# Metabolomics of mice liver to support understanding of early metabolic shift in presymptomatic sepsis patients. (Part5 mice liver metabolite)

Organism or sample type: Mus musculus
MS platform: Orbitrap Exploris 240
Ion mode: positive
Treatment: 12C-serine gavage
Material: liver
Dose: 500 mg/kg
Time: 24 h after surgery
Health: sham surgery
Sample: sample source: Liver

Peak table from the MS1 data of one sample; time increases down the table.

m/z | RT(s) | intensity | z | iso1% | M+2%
166.053 | 78 | 4.6e5 | - | - | -
360.150 | 78 | 3.8e5 | - | - | -
176.103 | 78 | 2.3e5 | - | - | -
325.113 | 78 | 2.3e5 | - | - | -
365.105 | 78 | 2.0e5 | - | - | -
210.097 | 79 | 4.8e5 | - | - | -
262.103 | 79 | 3.3e5 | - | - | -
228.108 | 79 | 3.3e5 | - | - | -
381.079 | 79 | 1.2e5 | - | - | -
168.087 | 79 | 1.1e6 | - | - | -
89.964 | 79 | 4.8e5 | - | - | -
118.061 | 79 | 3.5e5 | - | - | -
150.076 | 79 | 3.4e5 | - | - | -
132.102 | 79 | 3.1e5 | - | - | -
146.081 | 79 | 3.1e5 | - | - | -
186.087 | 79 | 2.3e5 | - | - | -
189.016 | 79 | 2.1e5 | - | - | -
132.066 | 79 | 1.7e5 | - | - | -
260.053 | 80 | 1.4e6 | 1 | 7 | -
186.076 | 80 | 1.2e6 | - | - | -
138.055 | 80 | 4.2e5 | - | - | -
168.065 | 80 | 3.7e5 | - | - | -
69.045 | 80 | 3.6e5 | - | - | -
133.050 | 80 | 2.5e5 | - | - | -
465.169 | 80 | 2.2e5 | - | - | -
222.097 | 81 | 7.9e5 | - | - | -
177.087 | 81 | 5.9e5 | - | - | -
184.073 | 81 | 3.6e5 | - | - | -
209.019 | 81 | 2.4e5 | - | - | -
118.943 | 81 | 1.6e5 | - | - | -
286.961 | 81 | 1.6e5 | - | - | -
201.087 | 81 | 1.5e5 | - | - | -
370.074 | 81 | 6.6e5 | - | - | -
170.092 | 81 | 5.0e5 | - | - | -
303.178 | 81 | 1.9e5 | - | - | -
276.167 | 82 | 4.8e5 | - | - | -
159.051 | 82 | 4.1e5 | - | - | -
69.033 | 82 | 3.7e5 | - | - | -
181.033 | 82 | 2.0e5 | - | - | -
144.102 | 82 | 1.5e5 | - | - | -
117.959 | 83 | 1.5e6 | - | - | -
192.980 | 83 | 3.1e5 | - | - | -
115.037 | 83 | 2.6e5 | - | - | -
114.055 | 83 | 2.3e5 | - | - | -
69.137 | 83 | 1.2e6 | - | - | -
172.166 | 83 | 8.2e5 | - | - | -
111.148 | 83 | 5.1e5 | - | - | -
191.103 | 83 | 2.4e5 | - | - | -
313.310 | 83 | 1.8e5 | - | - | -
68.130 | 83 | 1.6e5 | - | - | -
173.092 | 83 | 1.5e5 | - | - | -
68.129 | 83 | 1.5e5 | - | - | -
176.066 | 83 | 1.3e5 | - | - | -
202.078 | 84 | 1.2e6 | 1 | 13 | -
102.091 | 84 | 9.4e5 | - | - | -
163.110 | 84 | 6.9e5 | - | - | -
85.028 | 84 | 6.8e5 | - | - | -
203.086 | 84 | 3.6e5 | - | - | -
560.079 | 84 | 3.0e5 | - | - | -
275.135 | 84 | 2.9e5 | - | - | -
69.045 | 85 | 7.3e5 | - | - | -
89.964 | 85 | 5.3e5 | - | - | -
248.124 | 85 | 3.4e5 | - | - | -
88.076 | 85 | 3.0e5 | - | - | -
188.176 | 85 | 2.7e5 | - | - | -
129.066 | 85 | 2.5e5 | - | - | -
245.077 | 85 | 2.2e5 | - | - | -
73.969 | 85 | 3.4e5 | - | - | -
177.087 | 85 | 3.1e5 | - | - | -
235.092 | 85 | 2.8e5 | - | - | -
247.042 | 85 | 1.9e5 | - | - | -
257.248 | 85 | 1.3e5 | - | - | -
304.162 | 86 | 1.1e6 | 1 | 11 | -
381.079 | 87 | 6.8e5 | 1 | 12 | 6
114.091 | 87 | 3.5e5 | - | - | -
145.049 | 87 | 2.3e5 | - | - | -
374.166 | 87 | 1.7e5 | - | - | -
458.187 | 87 | 8.3e5 | 1 | 20 | -
222.097 | 87 | 5.9e5 | - | - | -
278.128 | 87 | 5.1e5 | - | - | -
161.092 | 87 | 5.1e5 | - | - | -
221.113 | 87 | 2.5e5 | - | - | -
586.195 | 87 | 2.2e5 | 1 | 24 | -
205.082 | 87 | 1.9e5 | - | - | -
707.222 | 87 | 1.8e5 | - | - | -
342.140 | 87 | 1.6e5 | - | - | -
337.161 | 88 | 1.3e6 | 1 | 13 | -
215.995 | 88 | 4.9e5 | - | - | -
117.068 | 88 | 2.3e5 | - | - | -
210.089 | 88 | 1.8e5 | - | - | -
162.076 | 88 | 1.4e5 | - | - | -
132.102 | 89 | 2.4e5 | - | - | -
120.066 | 90 | 3.8e5 | - | - | -
168.066 | 90 | 9.0e5 | 1 | 8 | -
173.042 | 90 | 8.2e5 | - | - | -
168.087 | 90 | 4.6e5 | - | - | -
260.053 | 90 | 4.5e5 | 1 | 9 | 7
144.065 | 90 | 2.9e5 | - | - | -
126.055 | 90 | 2.8e5 | - | - | -
150.076 | 90 | 2.5e5 | - | - | -
465.169 | 90 | 1.9e5 | - | - | -
120.102 | 91 | 5.1e5 | - | - | -
335.095 | 91 | 1.3e5 | - | - | -
330.140 | 92 | 1.5e5 | - | - | -
147.076 | 92 | 1.4e6 | - | - | -
90.055 | 92 | 1.0e6 | - | - | -
269.117 | 92 | 4.2e5 | - | - | -
345.078 | 92 | 4.1e5 | - | - | -
286.115 | 92 | 2.6e5 | - | - | -
130.050 | 92 | 1.7e5 | - | - | -
177.956 | 92 | 1.5e5 | - | - | -
134.961 | 92 | 1.4e5 | - | - | -
87.055 | 92 | 1.4e5 | - | - | -
194.048 | 92 | 1.2e5 | - | - | -
276.119 | 93 | 1.2e6 | - | - | -
219.097 | 93 | 1.1e6 | - | - | -
201.087 | 93 | 1.1e6 | - | - | -
100.076 | 93 | 1.1e6 | - | - | -
249.108 | 93 | 9.9e5 | - | - | -
428.098 | 93 | 9.5e5 | - | - | -
87.044 | 93 | 8.9e5 | - | - | -
317.193 | 93 | 6.5e5 | - | - | -
218.113 | 93 | 6.1e5 | 1 | 11 | 11
143.081 | 93 | 6.0e5 | - | - | -
244.166 | 93 | 5.8e5 | - | - | -
157.061 | 93 | 5.4e5 | - | - | -
162.956 | 93 | 5.4e5 | - | - | -
429.090 | 93 | 5.2e5 | - | - | -
263.087 | 93 | 4.9e5 | - | - | -
102.055 | 93 | 4.3e5 | - | - | -
387.145 | 93 | 4.2e5 | - | - | -
298.151 | 93 | 4.1e5 | - | - | -
250.086 | 93 | 4.1e5 | - | - | -
200.103 | 93 | 4.0e5 | - | - | -
148.060 | 93 | 3.8e5 | - | - | -
481.014 | 93 | 3.6e5 | - | - | -
203.103 | 93 | 3.5e5 | - | - | -
97.028 | 93 | 2.9e5 | - | - | -
133.074 | 93 | 2.9e5 | - | - | -
252.144 | 93 | 2.6e5 | - | - | -
161.092 | 93 | 2.6e5 | - | - | -
188.128 | 93 | 2.4e5 | - | - | -
163.940 | 93 | 2.4e5 | - | - | -
405.198 | 93 | 2.4e5 | - | - | -
306.130 | 93 | 2.4e5 | - | - | -
278.128 | 93 | 2.1e5 | - | - | -
172.992 | 93 | 2.1e5 | - | - | -
304.162 | 93 | 1.9e5 | - | - | -
173.092 | 93 | 1.8e5 | - | - | -
262.103 | 93 | 1.6e5 | - | - | -
127.050 | 93 | 1.5e5 | - | - | -
187.071 | 93 | 1.5e5 | - | - | -
277.089 | 94 | 2.2e5 | - | - | -
244.129 | 94 | 1.6e5 | - | - | -
255.108 | 94 | 1.6e5 | - | - | -
210.061 | 94 | 1.2e6 | 1 | 6 | -
255.145 | 94 | 6.9e5 | - | - | -
120.102 | 94 | 4.0e5 | - | - | -
215.016 | 94 | 3.2e5 | - | - | -
84.044 | 94 | 2.7e5 | - | - | -
193.064 | 95 | 2.0e5 | - | - | -
521.106 | 97 | 6.8e5 | 1 | 22 | 54
252.078 | 97 | 4.2e5 | 1 | 12 | -
292.018 | 97 | 3.1e5 | 1 | 15 | 45
132.102 | 97 | 2.4e5 | - | - | -
302.026 | 97 | 2.3e5 | - | - | -
268.052 | 97 | 1.8e5 | - | - | -
284.015 | 97 | 1.7e5 | - | - | -
522.203 | 97 | 1.5e5 | 1 | 26 | -
277.103 | 97 | 6.2e5 | 1 | 10 | -
259.092 | 97 | 4.7e5 | 1 | 11 | -
246.091 | 98 | 1.4e5 | - | - | -
84.044 | 99 | 3.9e5 | 1 | 6 | -
116.107 | 99 | 3.3e5 | - | - | -
217.118 | 99 | 2.5e5 | - | - | -
288.228 | 100 | 1.3e5 | - | - | -
251.070 | 101 | 1.7e5 | - | - | -
89.964 | 102 | 6.6e5 | - | - | -
264.873 | 102 | 2.2e5 | - | - | -
74.096 | 103 | 1.5e6 | 1 | 4 | -
117.959 | 103 | 1.4e6 | - | - | -
189.123 | 103 | 2.8e5 | 1 | 9 | -
263.889 | 103 | 1.9e5 | - | - | -
141.066 | 104 | 5.8e5 | 1 | 7 | -
248.113 | 104 | 4.2e5 | 1 | 10 | -
248.160 | 104 | 2.7e5 | - | - | -
198.087 | 106 | 8.2e5 | 1 | 9 | -
281.107 | 106 | 3.0e5 | - | - | -
187.108 | 107 | 7.5e5 | 1 | 8 | -
232.129 | 107 | 6.2e5 | 1 | 9 | -
317.193 | 107 | 2.4e5 | - | - | -
147.076 | 107 | 1.5e5 | - | - | -
173.092 | 107 | 1.5e5 | - | - | -
218.011 | 110 | 4.5e5 | - | - | -
253.130 | 110 | 3.5e5 | - | - | -
289.085 | 110 | 1.9e5 | - | - | -
123.055 | 110 | 1.8e5 | - | - | -
389.104 | 110 | 3.3e5 | - | - | -
363.151 | 110 | 3.1e5 | 1 | 18 | -
116.107 | 110 | 1.4e5 | - | - | -
176.165 | 110 | 1.4e5 | - | - | -
177.087 | 111 | 1.1e6 | - | - | -
418.157 | 112 | 1.2e6 | 1 | 18 | 3
317.193 | 112 | 1.3e5 | - | - | -
144.048 | 112 | 1.2e6 | - | - | -
104.071 | 112 | 5.1e5 | - | - | -
287.117 | 112 | 2.8e5 | - | - | -
684.256 | 112 | 2.2e5 | - | - | -
101.060 | 112 | 1.8e5 | - | - | -
667.229 | 112 | 1.7e5 | 1 | 37 | -
163.060 | 112 | 1.5e5 | - | - | -
267.127 | 112 | 1.3e5 | - | - | -
222.113 | 113 | 1.1e6 | 1 | 13 | 5
260.172 | 113 | 4.3e5 | - | - | -
289.187 | 113 | 1.9e5 | - | - | -
256.275 | 114 | 5.4e5 | - | - | -
167.091 | 114 | 2.9e5 | 1 | 8 | -
140.143 | 114 | 2.8e5 | - | - | -
244.111 | 114 | 2.0e5 | - | - | -
245.113 | 114 | 1.8e5 | - | - | -
207.098 | 114 | 1.8e5 | - | - | -
180.069 | 114 | 1.7e5 | - | - | -
205.118 | 114 | 1.4e6 | 1 | 9 | -
246.156 | 114 | 9.1e5 | - | - | -
245.161 | 114 | 1.8e5 | - | - | -
185.128 | 114 | 1.5e5 | - | - | -
134.081 | 115 | 4.7e5 | - | - | -
241.130 | 115 | 2.0e5 | - | - | -
84.044 | 116 | 8.3e5 | 1 | 5 | -
114.091 | 116 | 2.5e5 | - | - | -
176.103 | 116 | 1.7e5 | - | - | -
117.959 | 116 | 1.3e6 | - | - | -
130.086 | 116 | 3.3e5 | - | - | -
132.958 | 116 | 3.0e5 | - | - | -
119.959 | 117 | 1.4e5 | - | - | -
195.086 | 118 | 1.5e6 | 1 | 5 | 1
127.039 | 118 | 1.1e6 | 1 | 6 | -
295.011 | 118 | 9.2e5 | 1 | 9 | 16
97.028 | 118 | 7.5e5 | 1 | 7 | -
233.042 | 118 | 7.2e5 | 1 | 9 | 9
173.092 | 118 | 5.5e5 | 1 | 8 | 4
489.090 | 118 | 3.1e5 | - | - | -
73.969 | 118 | 2.9e5 | - | - | -
69.033 | 118 | 2.5e5 | - | - | -
238.109 | 118 | 2.4e5 | - | - | -
246.181 | 118 | 2.3e5 | - | - | -
109.028 | 118 | 2.1e5 | - | - | -
443.084 | 118 | 1.8e5 | - | - | -
414.178 | 118 | 1.6e5 | - | - | -
99.044 | 118 | 1.6e5 | - | - | -
317.218 | 118 | 1.5e5 | - | - | -
589.015 | 118 | 1.5e5 | - | - | -
91.039 | 118 | 1.4e5 | - | - | -
213.110 | 118 | 1.2e5 | - | - | -
333.213 | 118 | 2.1e5 | - | - | -
276.155 | 118 | 2.0e5 | - | - | -
205.101 | 121 | 5.3e5 | 1 | 8 | 6
264.873 | 123 | 1.8e5 | - | - | -
263.889 | 123 | 1.7e5 | - | - | -
418.157 | 123 | 9.6e5 | 1 | 17 | 3
150.969 | 123 | 1.6e5 | - | - | -
117.959 | 124 | 1.3e6 | - | - | -
144.065 | 124 | 1.2e6 | 1 | 7 | -
189.087 | 124 | 8.9e5 | 1 | 8 | -
172.060 | 124 | 4.7e5 | 1 | 9 | -
251.070 | 124 | 3.6e5 | 1 | 9 | -
130.050 | 124 | 3.5e5 | 1 | 7 | -
211.069 | 124 | 2.4e5 | - | - | -
73.969 | 124 | 2.4e5 | - | - | -
102.055 | 125 | 1.9e5 | - | - | -
190.964 | 126 | 8.6e5 | 1 | 4 | 4
162.969 | 126 | 2.2e5 | - | - | -
189.073 | 126 | 2.2e5 | 1 | 7 | -
308.899 | 126 | 2.0e5 | 1 | 13 | 11
144.958 | 126 | 1.9e5 | - | - | -
303.203 | 126 | 1.3e5 | - | - | -
233.113 | 127 | 8.9e5 | 1 | 10 | -
264.101 | 128 | 2.3e5 | - | - | -
117.959 | 129 | 1.4e6 | - | - | -
101.060 | 129 | 2.8e5 | - | - | -
73.969 | 129 | 2.5e5 | - | - | -
176.984 | 129 | 1.8e5 | - | - | -
230.113 | 130 | 2.4e5 | 1 | 12 | -
189.123 | 131 | 2.1e5 | 1 | 9 | -
219.134 | 132 | 1.4e6 | 1 | 9 | -
141.959 | 134 | 1.7e5 | - | - | -
246.156 | 135 | 4.8e5 | 1 | 10 | -
89.964 | 136 | 7.1e5 | - | - | -
135.969 | 136 | 4.1e5 | - | - | -
158.118 | 138 | 6.9e5 | 1 | 10 | -
249.983 | 140 | 2.0e5 | - | - | -
102.055 | 140 | 1.5e5 | - | - | -
104.053 | 141 | 1.1e6 | 1 | 4 | 4
333.188 | 142 | 2.9e5 | 1 | 12 | -
274.187 | 144 | 3.6e5 | 1 | 13 | -
237.090 | 144 | 2.0e5 | 1 | 9 | -
69.045 | 146 | 4.0e5 | - | - | -
117.959 | 147 | 1.5e6 | - | - | -
260.160 | 147 | 4.3e5 | 1 | 14 | -
73.969 | 147 | 2.8e5 | - | - | -
141.066 | 148 | 4.2e5 | 1 | 6 | -
145.049 | 148 | 2.1e5 | 1 | 8 | -
85.028 | 148 | 2.1e5 | - | - | -
161.092 | 149 | 7.8e5 | 1 | 5 | -
260.197 | 149 | 6.1e5 | 1 | 13 | -
90.055 | 150 | 1.5e5 | - | - | -
276.167 | 153 | 7.5e5 | 1 | 10 | -
117.959 | 155 | 1.4e6 | - | - | -
89.964 | 155 | 7.0e5 | - | - | -
191.103 | 156 | 2.2e5 | - | - | -
218.114 | 156 | 6.2e5 | 1 | 8 | -
200.103 | 156 | 5.4e5 | 1 | 7 | -
201.087 | 156 | 4.4e5 | 1 | 9 | -
84.044 | 158 | 1.3e6 | 1 | 4 | -
229.975 | 158 | 1.2e5 | - | - | -
80.049 | 159 | 4.6e5 | - | - | -
306.159 | 160 | 4.7e5 | 1 | 12 | 4
269.161 | 160 | 2.1e5 | - | - | -
86.096 | 160 | 1.4e5 | - | - | -
172.097 | 161 | 1.7e5 | 1 | 8 | -
260.197 | 163 | 1.2e6 | 1 | 13 | 1
89.964 | 167 | 7.2e5 | - | - | -
269.161 | 167 | 3.9e5 | 1 | 12 | -
117.959 | 168 | 1.5e6 | - | - | -
80.049 | 169 | 4.8e5 | - | - | -
309.138 | 169 | 1.7e5 | 1 | 12 | -
133.049 | 171 | 1.1e6 | 1 | 6 | -
73.969 | 171 | 2.8e5 | - | - | -
248.124 | 171 | 1.2e6 | 1 | 9 | -
150.076 | 171 | 8.8e5 | 1 | 6 | -
115.039 | 171 | 3.6e5 | 1 | 6 | -
85.028 | 171 | 2.6e5 | - | - | -
73.028 | 171 | 1.8e5 | - | - | -
182.102 | 171 | 1.6e5 | - | - | -
89.964 | 177 | 7.9e5 | - | - | -
135.969 | 177 | 4.4e5 | - | - | -
117.959 | 183 | 1.5e6 | - | - | -
247.129 | 183 | 1.1e6 | 1 | 11 | 1
189.123 | 185 | 1.4e6 | 1 | 9 | -
72.081 | 185 | 2.5e5 | - | - | -
212.113 | 190 | 7.7e5 | 1 | 7 | -
163.060 | 190 | 5.2e5 | 1 | 6 | -
217.068 | 190 | 3.8e5 | 1 | 9 | -
89.964 | 196 | 7.6e5 | - | - | -
306.159 | 196 | 1.6e5 | 1 | 11 | -
282.883 | 197 | 1.2e5 | - | - | -
191.103 | 198 | 3.5e5 | 1 | 8 | -
278.117 | 200 | 3.8e5 | 1 | 11 | 4
112.050 | 201 | 5.4e5 | 1 | 5 | -
244.093 | 201 | 3.2e5 | 1 | 10 | -
251.106 | 202 | 5.4e5 | 1 | 9 | 4
286.122 | 203 | 2.2e5 | 1 | 12 | -
263.889 | 206 | 2.5e5 | - | - | -
441.111 | 207 | 1.3e5 | 1 | 19 | 7
117.959 | 210 | 1.4e6 | - | - | -
246.145 | 210 | 3.2e5 | 1 | 11 | -
304.162 | 210 | 2.6e5 | 1 | 10 | -
80.049 | 211 | 5.3e5 | - | - | -
201.087 | 212 | 1.7e5 | 1 | 10 | -
175.108 | 213 | 4.6e5 | 1 | 8 | -
72.081 | 213 | 1.7e5 | - | - | -
107.070 | 214 | 1.8e5 | - | - | -
117.959 | 216 | 1.4e6 | - | - | -
136.062 | 221 | 3.1e5 | 1 | 7 | -
117.959 | 222 | 1.4e6 | - | - | -
278.572 | 223 | 1.6e5 | 2 | 23 | -
246.145 | 226 | 6.2e5 | 1 | 10 | -
132.102 | 226 | 1.5e5 | - | - | -
232.027 | 230 | 2.1e5 | 1 | 7 | 8
116.107 | 231 | 4.0e5 | 1 | 6 | -
69.070 | 231 | 1.3e5 | - | - | -
89.964 | 236 | 8.1e5 | 1 | 3 | -
135.969 | 236 | 4.4e5 | - | - | -
177.956 | 236 | 1.5e5 | - | - | -
374.166 | 237 | 2.9e5 | 1 | 13 | -
264.873 | 237 | 2.9e5 | - | - | -
176.972 | 237 | 2.2e5 | - | - | -
242.089 | 241 | 3.8e5 | 1 | 9 | 9
189.123 | 242 | 4.3e5 | 1 | 10 | -
141.158 | 243 | 1.3e6 | 1 | 4 | 2
95.153 | 243 | 7.5e5 | 1 | 5 | 2
191.103 | 243 | 2.0e5 | - | - | -
140.152 | 243 | 1.9e5 | - | - | -
118.086 | 246 | 1.1e6 | - | - | -
150.055 | 247 | 6.7e5 | 1 | 9 | -
168.065 | 247 | 6.4e5 | 1 | 10 | -
69.045 | 247 | 5.0e5 | - | - | -
132.102 | 248 | 1.2e6 | - | - | -
117.959 | 249 | 1.4e6 | - | - | -
162.956 | 249 | 2.2e5 | - | - | -
84.044 | 249 | 1.9e5 | - | - | -
384.188 | 250 | 1.6e5 | 1 | 19 | -
73.969 | 251 | 2.9e5 | - | - | -
345.225 | 251 | 1.9e5 | 1 | 16 | -
232.027 | 251 | 6.2e5 | 1 | 9 | 10
447.203 | 251 | 3.6e5 | 1 | 47 | 9
317.116 | 251 | 1.9e5 | 1 | 13 | 16
317.182 | 251 | 1.5e5 | 1 | 18 | -
578.298 | 251 | 1.4e5 | 1 | 26 | -
363.121 | 251 | 1.2e5 | 1 | 14 | -
